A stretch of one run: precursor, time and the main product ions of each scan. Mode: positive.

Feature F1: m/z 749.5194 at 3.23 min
-----
391.2141		6
405.2277		4
465.2538		24
615.4705		20
629.4728		6
689.4973		97
696.4047		5
749.5253		100
-----

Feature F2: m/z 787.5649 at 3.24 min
-----
309.2100		21
383.2422		6
401.2592		7
443.2665		70
635.4934		7
653.4987		4
727.5373		31
787.5578		100
-----

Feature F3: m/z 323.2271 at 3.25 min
-----
69.0717		1
93.0702		1
123.1193		1
127.0880		1
139.0773		1
195.1037		1
240.1472		1
247.1786		2
262.9851		2
296.2921		1
305.1831		1
305.2805		2
305.3212		1
323.2262		100
-----

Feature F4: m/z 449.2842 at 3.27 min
-----
59.0626		100
315.2334		4
366.1235		9
367.2822		97
389.2643		27
431.3938		4
449.2832		48
-----

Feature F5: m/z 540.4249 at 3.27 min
-----
145.0998		4
149.0908		7
165.0881		8
165.0999		3
189.0992		4
191.1049		27
193.0853		8
207.0952		7
211.0934		11
235.0947		11
239.1563		2
253.1064		24
261.1122		4
270.3112		6
271.1248		3
327.1955		2
367.2830		8
453.4373		3
480.1913		5
480.2274		9
482.2441		3
505.4018		4
523.1488		1
523.1730		3
523.2925		3
523.3832		13
523.4089		30
540.4252		100
-----

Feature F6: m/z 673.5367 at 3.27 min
-----
282.3152		10
283.3198		12
329.2397		100
367.2697		6
367.2911		12
389.2479		5
389.2770		4
468.3818		7
484.3820		7
613.5042		7
638.4631		15
664.9271		11
673.5274		87
-----

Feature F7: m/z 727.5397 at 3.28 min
-----
309.2053		11
309.2227		5
323.2270		5
342.3693		5
383.2523		6
443.2715		21
607.5050		7
667.5132		100
683.4149		5
710.5285		4
727.5479		10
-----

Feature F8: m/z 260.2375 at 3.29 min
-----
98.9759		55
132.0806		4
133.0888		5
140.0011		19
146.0942		3
147.0987		2
158.9955		23
159.0309		13
200.0212		5
200.0600		9
219.0520		5
243.1620		3
260.2373		100
-----

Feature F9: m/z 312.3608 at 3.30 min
-----
149.0214		6
228.2283		5
267.2684		68
277.2111		3
295.1913		5
295.2220		4
312.3605		100
-----

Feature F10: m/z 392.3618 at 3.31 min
-----
149.0230		100
150.0258		51
167.0334		12
168.0364		7
279.1599		5
280.1630		9
-----

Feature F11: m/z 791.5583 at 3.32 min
-----
606.5267		9
606.5593		43
783.0472		4
791.5604		100
-----

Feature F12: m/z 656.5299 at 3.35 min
-----
89.0597		1
133.0854		1
177.1123		2
270.3156		20
271.3185		12
301.1410		1
313.3164		2
415.2604		1
493.2773		1
515.3070		2
574.4023		1
596.3090		1
638.4841		1
639.3230		1
639.3608		1
639.4301		1
639.4995		14
656.5304		100
-----

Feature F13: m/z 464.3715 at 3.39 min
-----
74.0970		67
86.0943		10
102.1298		8
125.0006		17
149.0258		7
180.9816		5
223.0728		9
270.3187		33
297.2917		5
306.2768		10
343.0256		7
391.2818		12
423.3257		100
429.2502		8
441.3264		8
446.4136		6
447.1141		13
447.3885		6
-----

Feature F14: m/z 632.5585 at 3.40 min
-----
242.2860		46
270.3141		100
323.3521		4
336.3661		7
349.2359		6
354.3489		7
354.3758		23
354.4150		4
408.3637		9
425.3406		5
632.5679		45
-----

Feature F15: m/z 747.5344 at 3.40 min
-----
270.3192		8
301.1505		3
356.3260		2
356.3831		26
357.2964		5
357.3632		15
357.3846		9
413.2714		7
414.2687		13
687.1652		2
730.5427		4
730.5542		11
747.5431		100
-----

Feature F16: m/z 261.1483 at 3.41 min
-----
98.9753		100
99.9802		21
107.0482		5
139.9989		38
140.0126		5
141.0033		33
141.0425		33
159.0043		12
159.0363		43
159.9999		12
160.0088		17
160.0445		17
201.0611		6
220.0522		20
226.1925		34
-----

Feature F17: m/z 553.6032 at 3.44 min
-----
270.3157		100
553.6024		16
-----

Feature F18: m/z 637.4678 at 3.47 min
-----
89.0607		2
133.0853		4
177.1123		3
221.1370		2
265.1672		1
270.3142		2
271.3190		1
280.1658		1
282.2055		2
297.3181		1
311.2963		3
340.3508		1
341.3438		1
342.2751		1
353.2179		1
354.3340		1
368.3510		3
377.8052		1
385.3707		1
397.2432		1
494.3055		1
496.4154		1
502.8163		2
577.3543		1
620.4380		1
628.9564		13
629.4633		1
637.4687		100
-----

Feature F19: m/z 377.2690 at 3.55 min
-----
57.0734		15
71.0862		14
95.0870		3
99.1181		5
113.1257		7
149.0230		42
163.1182		3
175.1253		4
205.0770		4
217.0500		3
247.1360		13
256.9626		62
261.0481		17
261.1454		13
268.2771		5
279.1591		5
317.0055		3
321.1782		6
333.1820		3
342.3119		28
359.2910		11
360.3181		12
377.2661		100
-----

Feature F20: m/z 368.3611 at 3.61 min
-----
59.0621		100
71.0629		11
88.1124		16
89.1151		8
95.0836		4
293.2861		4
310.3109		40
319.2887		5
350.3399		18
350.3929		5
-----

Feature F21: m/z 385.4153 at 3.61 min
-----
88.1134		100
298.3101		19
385.4147		41
-----

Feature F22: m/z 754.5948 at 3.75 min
-----
298.3132		49
298.3466		100
401.2232		21
457.2864		34
-----

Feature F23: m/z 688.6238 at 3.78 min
-----
298.3077		38
298.3458		100
391.2841		9
688.6196		60
-----

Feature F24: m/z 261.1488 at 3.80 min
-----
98.9748		100
99.9810		11
135.0796		14
135.0880		4
139.9989		36
141.0064		21
158.9956		36
159.0327		18
159.0870		13
160.0033		14
160.0311		23
191.1358		5
220.0145		5
243.1267		17
-----

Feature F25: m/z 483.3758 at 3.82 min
-----
87.0448		3
89.0611		7
127.1446		2
133.0884		8
177.1118		5
221.1379		4
265.1659		4
340.2082		11
341.3570		2
348.7215		5
459.2621		6
465.4532		6
466.3539		7
474.8618		55
475.3636		9
483.3809		100
-----

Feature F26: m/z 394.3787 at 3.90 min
-----
57.0727		3
59.0633		48
71.0886		3
72.0917		2
149.0249		32
150.0257		42
151.0277		40
152.0302		20
163.1102		3
168.0309		2
169.0421		9
170.0424		4
195.1224		3
229.9325		3
281.1640		5
282.1636		5
282.1815		3
311.1871		2
336.3124		7
358.3044		2
375.9849		3
376.2340		2
377.2646		41
377.3221		8
394.3774		100
-----

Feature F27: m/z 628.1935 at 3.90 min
-----
207.0328		8
223.0634		28
266.9993		20
281.0509		18
297.0807		9
341.0162		18
355.0706		84
371.1020		100
429.0884		16
445.1194		28
593.1609		12
611.1642		6
628.1932		75
-----

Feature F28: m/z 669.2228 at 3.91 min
-----
59.0631		12
184.0714		2
279.0910		2
279.1087		1
279.1465		3
391.3430		1
413.2639		7
528.3809		4
588.9077		5
609.3663		2
669.2200		100
-----

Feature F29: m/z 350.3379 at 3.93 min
-----
55.0572		1
71.0591		3
85.1059		3
86.0947		2
86.1004		2
98.9847		1
99.0430		1
151.1043		2
249.0711		2
256.3011		1
291.1861		1
333.1699		3
333.3036		9
350.3409		100
-----

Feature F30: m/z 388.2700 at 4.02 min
-----
101.0594		7
111.0444		13
129.0544		43
147.0652		14
241.1801		13
259.1919		20
371.2321		6
371.3159		100
388.2718		37
-----

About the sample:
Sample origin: Mus musculus
Run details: strain: C57BL/6; material: dorsal root ganglia; time: 24 weeks of age; treatment: high-fat diet
Data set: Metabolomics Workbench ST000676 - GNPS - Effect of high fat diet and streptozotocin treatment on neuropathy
